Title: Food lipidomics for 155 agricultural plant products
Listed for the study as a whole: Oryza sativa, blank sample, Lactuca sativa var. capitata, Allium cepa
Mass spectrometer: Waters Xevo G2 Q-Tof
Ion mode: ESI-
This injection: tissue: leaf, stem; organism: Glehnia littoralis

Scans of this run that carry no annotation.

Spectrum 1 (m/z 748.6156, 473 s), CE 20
{"data": {"149.061": 228,"162.072": 21,"188.085": 46,"202.100": 41,"203.107": 26,"256.153": 37,"271.168": 36,"272.185": 24,"338.222": 43,"340.257": 20,"407.287": 67,"409.316": 17,"475.356": 21,"748.614": 999}}

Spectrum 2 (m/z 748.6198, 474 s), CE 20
{"data": {"149.051": 20,"149.063": 19,"188.085": 38,"189.090": 12,"190.091": 18,"202.094": 26,"256.148": 44,"271.171": 21,"272.180": 12,"388.433": 32,"398.774": 14,"422.319": 14,"543.413": 19,"748.619": 999}}

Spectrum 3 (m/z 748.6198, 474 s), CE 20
{"data": {"149.064": 76,"174.065": 29,"188.081": 107,"189.089": 34,"202.089": 42,"202.113": 20,"227.107": 19,"253.157": 20,"256.149": 74,"271.164": 38,"341.229": 21,"612.511": 21,"743.693": 25,"748.616": 999}}

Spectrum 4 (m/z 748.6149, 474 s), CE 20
{"data": {"149.055": 42,"149.065": 68,"150.065": 19,"188.072": 18,"188.085": 31,"202.099": 51,"203.104": 28,"271.169": 51,"293.049": 33,"324.200": 17,"339.231": 23,"543.409": 27,"544.417": 58,"748.622": 999}}

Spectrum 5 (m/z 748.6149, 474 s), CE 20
{"data": {"149.057": 36,"149.069": 33,"174.066": 19,"188.084": 53,"189.090": 20,"202.103": 21,"256.140": 72,"257.149": 14,"271.266": 114,"271.326": 63,"407.291": 38,"475.358": 15,"681.559": 12,"748.618": 999}}

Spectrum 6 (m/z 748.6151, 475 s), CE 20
{"data": {"149.061": 72,"156.060": 23,"188.077": 136,"202.096": 33,"202.109": 13,"203.111": 18,"256.146": 159,"271.170": 51,"408.292": 24,"420.300": 13,"476.349": 13,"476.371": 15,"528.412": 27,"748.618": 999}}

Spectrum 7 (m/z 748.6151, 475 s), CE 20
{"data": {"149.055": 69,"149.068": 106,"162.072": 34,"188.082": 41,"189.085": 28,"203.105": 47,"257.173": 21,"270.162": 19,"271.175": 29,"272.325": 66,"339.238": 40,"543.427": 18,"544.397": 90,"748.613": 999}}

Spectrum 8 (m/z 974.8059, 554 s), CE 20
{"data": {"202.105": 317,"203.101": 22,"227.201": 545,"228.207": 49,"229.209": 50,"480.520": 24,"746.609": 108,"746.709": 36,"747.595": 36,"763.589": 63,"764.611": 83,"974.809": 999}}

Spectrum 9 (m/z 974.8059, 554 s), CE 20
{"data": {"202.104": 282,"227.203": 999,"746.598": 45,"763.608": 122,"764.610": 83,"974.799": 862}}

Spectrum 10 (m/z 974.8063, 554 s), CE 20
{"data": {"136.062": 24,"202.098": 313,"204.148": 24,"227.200": 584,"227.212": 220,"227.274": 47,"228.204": 210,"445.454": 36,"746.604": 111,"765.606": 46,"974.804": 999}}

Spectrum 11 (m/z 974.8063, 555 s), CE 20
{"data": {"202.101": 157,"227.202": 626,"228.208": 37,"745.629": 30,"746.605": 69,"763.600": 28,"764.614": 48,"974.805": 999}}

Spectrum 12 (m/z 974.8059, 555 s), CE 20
{"data": {"202.103": 288,"203.106": 48,"227.202": 437,"228.211": 23,"324.195": 135,"745.526": 19,"746.605": 46,"747.604": 58,"763.600": 88,"764.599": 84,"974.801": 999}}

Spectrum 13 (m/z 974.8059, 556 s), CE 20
{"data": {"202.102": 179,"203.109": 30,"227.202": 541,"228.212": 30,"229.963": 26,"473.208": 24,"478.734": 23,"495.363": 54,"746.589": 79,"746.635": 51,"763.615": 108,"764.610": 84,"765.694": 24,"974.808": 999}}

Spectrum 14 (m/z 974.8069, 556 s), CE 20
{"data": {"202.101": 235,"227.202": 765,"228.209": 90,"531.452": 52,"746.605": 65,"747.594": 100,"763.608": 93,"765.610": 121,"965.476": 82,"974.810": 999}}

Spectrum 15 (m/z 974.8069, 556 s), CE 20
{"data": {"202.100": 336,"203.107": 61,"227.200": 837,"228.204": 152,"746.574": 38,"746.619": 54,"747.591": 59,"763.607": 70,"764.606": 77,"765.648": 36,"974.798": 999}}

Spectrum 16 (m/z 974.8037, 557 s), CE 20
{"data": {"202.101": 342,"203.109": 54,"223.274": 52,"227.202": 999,"228.203": 123,"669.539": 41,"746.607": 69,"763.592": 110,"765.626": 68,"974.812": 967}}

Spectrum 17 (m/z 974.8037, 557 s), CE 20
{"data": {"202.101": 276,"227.203": 999,"746.584": 64,"763.617": 69,"764.621": 152,"765.614": 48,"974.806": 787}}
